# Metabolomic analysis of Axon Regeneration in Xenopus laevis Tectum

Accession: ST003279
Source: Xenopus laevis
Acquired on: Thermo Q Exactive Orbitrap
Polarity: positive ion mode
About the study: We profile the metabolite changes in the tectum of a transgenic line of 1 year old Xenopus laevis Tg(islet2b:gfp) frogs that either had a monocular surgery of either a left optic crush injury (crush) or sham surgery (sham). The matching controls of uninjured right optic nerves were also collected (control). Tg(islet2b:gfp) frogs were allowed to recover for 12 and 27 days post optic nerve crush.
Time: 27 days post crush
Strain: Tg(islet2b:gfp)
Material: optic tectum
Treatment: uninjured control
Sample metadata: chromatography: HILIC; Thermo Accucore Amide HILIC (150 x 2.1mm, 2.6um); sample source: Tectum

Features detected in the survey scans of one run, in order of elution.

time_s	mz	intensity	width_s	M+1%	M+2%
112	366.2911	4.0e5	4	-	-
112	541.2606	3.9e5	4	-	-
112	123.0552	3.8e5	4	-	-
112	271.2737	3.8e5	4	-	-
112	215.1249	3.8e5	4	-	-
112	338.2598	3.8e5	4	-	-
112	372.2581	3.7e5	4	-	-
112	449.2860	3.4e5	4	-	-
112	483.1641	3.3e5	4	31	-
112	173.0781	3.2e5	4	-	-
112	299.3051	3.2e5	4	-	-
112	306.3056	3.1e5	4	-	-
112	585.2865	3.0e5	4	-	-
112	270.3146	2.9e5	4	-	-
112	394.3516	2.9e5	4	-	-
112	258.2784	2.8e5	4	-	-
112	202.1797	2.8e5	4	-	-
112	656.3919	2.8e5	4	-	-
112	173.1070	2.6e5	4	-	-
112	430.2425	2.6e5	4	-	-
112	137.0455	2.6e5	5	-	-
112	472.3618	2.6e5	4	43	-
112	449.3474	2.5e5	4	-	-
112	296.2424	2.5e5	4	-	-
112	195.1487	2.5e5	4	-	-
112	374.3406	2.4e5	4	-	-
112	148.0964	2.4e5	4	-	-
112	342.1008	2.2e5	4	-	-
112	416.2841	2.2e5	4	-	-
112	168.0651	2.1e5	4	-	-
112	129.1385	2.1e5	4	-	-
112	283.1744	2.0e5	4	-	-
112	387.0860	2.0e5	4	-	-
112	200.2004	2.0e5	4	-	-
112	301.0743	2.0e5	6	-	-
112	700.4180	2.0e5	4	39	-
112	252.1434	2.0e5	4	-	-
112	228.2317	1.9e5	4	-	-
112	569.3128	1.9e5	4	9	-
112	465.2600	1.9e5	4	-	-
112	206.1018	1.9e5	4	-	-
112	462.2408	1.8e5	4	-	-
117	105.1104	1.0e6	4	-	-
117	88.1124	1.0e6	3	-	-
117	87.0920	7.0e5	4	-	-
117	95.0606	3.8e5	4	-	-
117	87.1001	3.8e5	3	-	-
117	121.0161	3.1e5	5	-	-
117	69.0453	2.9e5	4	-	-
121	284.3238	4.8e5	4	-	-
121	250.2006	2.5e5	4	-	-
121	648.3782	1.9e5	4	-	-
124	437.2343	1.8e6	4	-	-
124	675.3253	1.8e6	5	39	21
124	543.2472	1.7e6	4	-	-
124	708.4871	1.7e6	4	39	-
124	239.1482	1.7e6	4	-	-
124	153.1382	1.7e6	4	-	-
124	421.3159	1.7e6	4	-	-
124	123.0790	1.6e6	4	-	-
124	158.1535	1.6e6	4	-	-
124	285.3272	1.6e6	4	-	-
124	338.2597	1.6e6	4	-	-
124	69.0453	1.6e6	4	-	-
124	285.2892	1.6e6	4	-	-
124	330.3144	1.6e6	4	-	-
124	240.1798	1.6e6	4	-	-
124	449.2859	1.6e6	4	-	-
124	585.2866	1.6e6	4	-	-
124	652.4095	1.5e6	4	27	-
124	313.1975	1.5e6	4	-	-
124	313.3201	1.5e6	4	-	-
124	233.0779	1.5e6	4	-	-
124	685.3903	1.5e6	4	34	-
124	340.3200	1.5e6	6	-	-
124	215.1247	1.5e6	4	-	-
124	81.0452	1.5e6	4	-	-
124	481.2603	1.5e6	4	29	-
124	95.0606	1.5e6	4	-	-
124	742.4482	1.5e6	4	38	-
124	119.1178	1.5e6	4	-	-
124	270.3146	1.4e6	4	-	-
124	251.1846	1.4e6	4	-	-
124	483.2469	1.4e6	5	-	-
124	331.2079	1.4e6	4	-	-
124	302.2832	1.4e6	5	-	-
124	368.3511	1.3e6	5	-	-
124	182.1899	1.3e6	4	-	-
124	527.2731	1.3e6	4	40	34
124	308.2422	1.3e6	4	-	-
124	172.1691	1.3e6	4	-	-
124	398.2402	1.3e6	6	-	-
124	91.0544	1.3e6	4	-	-
124	372.2581	1.2e6	4	-	-
124	719.3513	1.2e6	4	-	-
124	258.2783	1.2e6	4	-	-
124	272.2939	1.2e6	5	-	-
124	280.2991	1.2e6	6	-	-
124	271.2736	1.2e6	4	-	-
124	312.3614	1.1e6	5	-	-
124	581.3641	1.1e6	4	-	-
124	160.1328	1.1e6	8	-	-
124	299.3050	1.1e6	4	-	-
124	195.1487	1.1e6	5	-	-
124	200.2003	1.1e6	8	-	-
124	114.1277	1.1e6	4	-	-
124	186.1848	1.1e6	8	-	-
124	537.3380	1.0e6	4	43	-
124	268.2109	1.0e6	4	-	-
124	146.9800	1.0e6	8	-	-
124	87.0920	1.0e6	7	-	-
124	374.3406	1.0e6	4	-	-
124	180.0875	1.0e6	4	-	-
124	438.3775	1.0e6	5	-	-
124	482.4036	1.0e6	4	-	-
124	465.2600	1.0e6	5	-	-
124	371.0912	9.9e5	4	-	-
124	228.2315	9.9e5	5	-	-
124	342.1007	9.9e5	5	-	-
124	127.1228	9.8e5	4	-	-
124	71.0820	9.7e5	4	-	-
124	202.1796	9.6e5	5	-	-
124	526.4299	9.4e5	4	36	-
124	254.2835	9.4e5	8	-	-
124	629.3129	9.4e5	4	-	-
124	240.9664	9.3e5	8	-	-
124	449.3474	9.2e5	5	-	-
124	148.0964	9.2e5	4	-	-
124	571.2990	9.1e5	4	33	35
124	499.2206	9.0e5	5	-	-
124	400.3047	8.8e5	4	-	-
124	405.2596	8.7e5	4	-	-
124	729.4163	8.6e5	6	-	-
124	786.4741	8.3e5	4	45	-
124	150.1274	8.2e5	6	-	-
124	615.3250	8.2e5	4	-	-
124	525.2865	8.1e5	4	-	-
124	752.5134	8.1e5	4	-	-
124	468.3880	8.0e5	5	-	-
124	90.9769	8.0e5	6	-	-
124	460.2677	7.9e5	4	-	-
124	472.3617	7.9e5	7	-	-
124	220.0898	7.9e5	4	-	-
124	414.2140	7.8e5	6	-	-
124	625.3909	7.8e5	4	42	-
124	173.1069	7.8e5	5	-	-
124	214.2160	7.7e5	8	-	-
124	387.0858	7.7e5	5	-	-
124	242.2470	7.7e5	6	-	-
124	434.2656	7.7e5	5	-	-
124	255.1559	7.5e5	4	-	-
124	172.9793	7.4e5	6	-	-
124	174.1485	7.3e5	8	-	-
124	443.3327	7.3e5	7	-	-
124	173.0780	7.2e5	4	-	-
124	477.3421	7.2e5	6	-	-
124	340.3563	7.2e5	7	-	-
124	280.1900	7.0e5	6	-	-
124	188.1640	6.9e5	6	-	-
124	763.3774	6.9e5	6	-	-
124	569.3128	6.9e5	4	-	-
124	122.0964	6.8e5	4	-	-
124	330.2265	6.8e5	4	-	-
124	506.3231	6.6e5	4	-	-
124	144.1380	6.6e5	7	-	-
124	140.0678	6.6e5	5	-	-
124	440.4085	6.5e5	7	-	-
124	439.2210	6.4e5	7	-	-
124	129.1385	6.3e5	5	-	-
124	547.3586	6.3e5	7	-	-
124	296.2423	6.3e5	5	-	-
124	405.0522	6.2e5	6	-	-
124	545.2436	6.2e5	6	-	-
124	334.2859	6.2e5	5	-	-
124	168.0650	6.2e5	5	-	-
124	483.1639	6.1e5	6	-	-
124	97.0763	6.0e5	4	-	-
124	516.3876	6.0e5	4	-	-
124	394.3513	6.0e5	5	-	-
124	673.3386	5.9e5	7	-	-
124	487.3590	5.8e5	5	-	-
124	503.3327	5.8e5	7	-	-
124	301.0742	5.8e5	6	-	-
124	328.3198	5.7e5	7	-	-
124	462.2408	5.7e5	4	-	-
124	128.1432	5.7e5	4	-	-
124	462.3483	5.7e5	6	-	-
124	159.1124	5.6e5	6	-	-
124	222.1693	5.6e5	4	-	-
124	669.4158	5.6e5	6	-	-
124	230.2473	5.6e5	6	-	-
124	556.4400	5.6e5	5	-	-
124	659.3506	5.6e5	4	-	-
124	376.3562	5.5e5	9	-	-
124	123.0552	5.5e5	5	-	-
124	428.3358	5.5e5	5	-	-
124	773.4425	5.5e5	6	-	-
124	303.1406	5.5e5	7	-	-
124	696.4361	5.5e5	4	-	-
124	495.0889	5.4e5	6	-	-
124	252.1434	5.4e5	5	-	-
124	479.3576	5.3e5	8	-	-
124	425.2857	5.3e5	6	-	-
124	121.0162	5.2e5	4	-	-
124	283.1743	5.2e5	6	-	-
124	613.3389	5.1e5	5	-	-
124	453.1661	5.1e5	6	-	-
124	424.3617	5.0e5	6	-	-
124	416.2840	5.0e5	6	-	-
124	155.1538	5.0e5	4	-	-
124	570.4560	4.9e5	4	-	-
124	410.3463	4.8e5	6	-	-
124	796.5394	4.8e5	5	-	-
124	340.2571	4.8e5	6	-	-
124	703.3774	4.8e5	4	-	-
124	156.0417	4.8e5	6	-	-
124	286.2729	4.7e5	8	-	-
124	512.4142	4.7e5	4	-	-
124	326.2526	4.7e5	4	-	-
124	155.1175	4.6e5	7	-	-
124	276.2680	4.5e5	5	-	-
124	614.4819	4.4e5	5	-	-
124	542.4249	4.3e5	6	-	-
124	91.0536	4.2e5	8	-	-
124	200.2367	4.2e5	6	-	-
124	485.2437	4.2e5	7	-	-
124	190.1068	4.2e5	10	-	-
124	336.2733	4.2e5	6	-	-
124	272.2576	4.1e5	6	-	-
124	82.0530	4.1e5	4	-	-
124	460.3100	4.1e5	5	-	-
124	498.3984	4.1e5	4	-	-
124	440.3568	4.0e5	6	-	-
124	117.1022	4.0e5	5	-	-
124	101.1075	3.9e5	6	-	-
124	462.2966	3.9e5	4	-	-
124	389.1765	3.8e5	9	-	-
124	550.3486	3.8e5	4	-	-
124	830.4996	3.8e5	4	-	-
124	454.3723	3.8e5	8	-	-
124	81.9883	3.8e5	9	-	-
124	240.2679	3.7e5	6	-	-
124	430.2421	3.7e5	7	-	-
124	120.0807	3.6e5	6	-	-
124	212.2003	3.6e5	6	-	-
124	190.0857	3.5e5	10	-	-
124	210.1331	3.5e5	7	-	-
124	430.2633	3.4e5	6	-	-
124	692.4036	3.4e5	7	-	-
124	366.3203	3.3e5	7	-	-
124	176.0913	3.3e5	6	-	-
124	600.4659	3.2e5	9	-	-
124	97.0399	3.2e5	7	-	-
124	657.3642	3.2e5	6	-	-
124	396.3308	3.2e5	8	-	-
124	143.1176	3.2e5	7	-	-
124	459.3277	3.1e5	7	-	-
124	106.0864	3.0e5	4	-	-
124	604.3514	3.0e5	4	-	-
124	560.4135	3.0e5	10	-	-
124	474.2895	3.0e5	5	-	-
124	659.5811	3.0e5	5	-	-
124	362.3042	3.0e5	9	-	-
127	414.1463	5.3e5	5	-	-
127	115.1229	4.0e5	7	-	-
127	206.1018	3.4e5	6	-	-
127	744.4438	2.4e5	9	-	-
127	106.1113	2.4e5	13	-	-
127	504.3360	2.1e5	5	-	-
127	658.5076	2.0e5	6	-	-
127	380.3357	1.9e5	6	-	-
129	344.2267	1.4e6	3	-	-
129	144.9818	4.2e5	5	-	-
129	137.0585	3.0e5	8	-	-
135	203.1748	1.8e6	4	-	-
135	139.1226	1.8e6	4	11	-
135	488.3563	1.8e6	4	27	-
135	654.3956	1.7e6	4	31	25
135	126.1275	1.7e6	4	-	-
135	318.2781	1.7e6	4	25	-
135	312.2885	1.7e6	4	-	-
135	118.1226	1.7e6	4	-	-
135	520.3311	1.7e6	4	32	-
135	314.3042	1.7e6	4	22	-
135	342.3355	1.7e6	4	-	-
135	393.2080	1.7e6	4	19	-
135	95.0606	1.6e6	4	-	-
135	497.2342	1.6e6	4	-	-
135	641.3639	1.6e6	4	46	-
135	631.2990	1.6e6	4	-	-
135	698.4218	1.6e6	4	37	32
135	675.3253	1.5e6	4	35	-
135	453.2082	1.5e6	4	23	-
135	493.3119	1.5e6	4	24	-
135	522.3175	1.4e6	4	25	47
135	141.1382	1.4e6	4	-	-
135	132.1016	1.4e6	4	-	-
135	509.2858	1.4e6	5	-	-
135	543.2467	1.4e6	4	-	-
135	277.1039	1.4e6	4	-	-
135	368.4238	1.4e6	4	18	-
135	69.0453	1.4e6	4	-	-
135	277.1131	1.3e6	4	25	-
135	111.0917	1.3e6	4	-	-
135	121.0161	1.3e6	5	-	-
135	348.3249	1.3e6	4	26	-
135	608.3830	1.2e6	4	31	-
135	270.2782	1.2e6	4	-	-
135	444.3303	1.2e6	4	23	-
135	685.3901	1.2e6	5	29	-
135	330.3144	1.2e6	4	-	-
135	541.2603	1.2e6	4	-	-
135	366.2909	1.2e6	4	-	-
135	116.1069	1.1e6	4	-	-
135	337.1452	1.1e6	4	18	-
135	180.0584	1.1e6	4	-	-
135	537.3381	1.1e6	4	22	-
135	478.2915	1.1e6	4	-	-
135	75.1002	1.1e6	4	-	-
135	328.2318	1.1e6	4	-	-
135	144.9818	1.1e6	4	-	-
135	708.4870	1.1e6	4	44	-
135	374.3403	1.0e6	4	27	-
135	91.0544	1.0e6	4	-	-
135	652.4091	1.0e6	4	36	-
135	81.0451	1.0e6	4	-	-
135	137.0648	1.0e6	4	-	-
135	437.2343	1.0e6	4	-	-
135	449.2858	1.0e6	4	-	-
135	133.0757	9.9e5	4	-	-
135	212.1486	9.4e5	4	-	-
135	719.3505	9.4e5	6	-	-
135	388.3923	9.3e5	4	35	-
135	302.2833	9.3e5	4	-	-
135	130.1588	9.2e5	4	-	-
135	331.2079	9.2e5	4	-	-
135	421.3159	9.2e5	4	-	-
135	338.2595	8.8e5	4	-	-
135	786.4737	8.8e5	4	24	-
135	742.4480	8.6e5	4	38	38
135	313.1974	8.3e5	4	-	-
135	132.0029	8.3e5	4	-	-
135	242.2834	8.0e5	4	-	-
135	158.1536	8.0e5	4	-	-
135	527.2728	7.9e5	4	44	36
135	104.1053	7.9e5	9	-	-
135	153.1382	7.9e5	4	-	-
135	340.3197	7.6e5	4	-	-
135	581.3641	7.5e5	4	-	-
135	414.1463	7.5e5	4	-	-
135	393.2845	7.4e5	4	-	-
135	115.1230	7.4e5	4	-	-
135	123.0789	7.4e5	4	-	-
135	100.1122	7.4e5	4	-	-
135	196.2054	7.4e5	4	-	-
135	483.2469	7.3e5	4	-	-
135	312.3614	7.3e5	4	-	-
135	270.3145	7.3e5	4	-	-
135	696.4355	7.2e5	4	30	-
135	729.4164	7.1e5	4	-	-
135	233.0778	7.0e5	4	-	-
135	271.2735	7.0e5	4	-	-
135	208.1173	6.9e5	4	-	-
135	268.2109	6.9e5	4	-	-
135	629.3125	6.7e5	4	-	-
135	119.1178	6.7e5	3	-	-
135	313.3202	6.6e5	4	-	-
135	359.2213	6.5e5	7	-	-
135	465.2597	6.5e5	6	-	-
135	499.2205	6.4e5	5	-	-
135	215.1247	6.4e5	3	-	-
135	481.2603	6.3e5	4	-	-
135	214.2159	6.3e5	5	-	-
135	371.0907	6.2e5	4	-	-
135	443.3324	6.2e5	6	-	-
135	81.9882	6.2e5	5	-	-
135	155.1440	6.1e5	4	-	-
135	589.2698	6.0e5	6	-	-
135	372.2578	6.0e5	4	-	-
135	172.1691	5.9e5	4	-	-
135	71.0820	5.9e5	4	-	-
135	239.1482	5.9e5	4	-	-
135	763.3766	5.8e5	10	-	-
135	673.3382	5.8e5	6	-	-
135	195.1486	5.8e5	4	-	-
135	240.1797	5.7e5	4	-	-
135	285.2890	5.7e5	4	-	-
135	752.5131	5.6e5	4	67	-
135	525.2864	5.6e5	4	-	-
135	308.2420	5.6e5	4	-	-
135	633.2958	5.5e5	5	-	-
135	139.0499	5.5e5	4	-	-
135	545.2438	5.5e5	8	-	-
135	585.2867	5.5e5	4	-	-
135	228.2315	5.5e5	3	-	-
135	299.3048	5.3e5	4	-	-
135	258.2782	5.3e5	4	-	-
135	516.3880	5.3e5	5	-	-
135	121.9742	5.2e5	4	-	-
135	195.1221	5.1e5	4	-	-
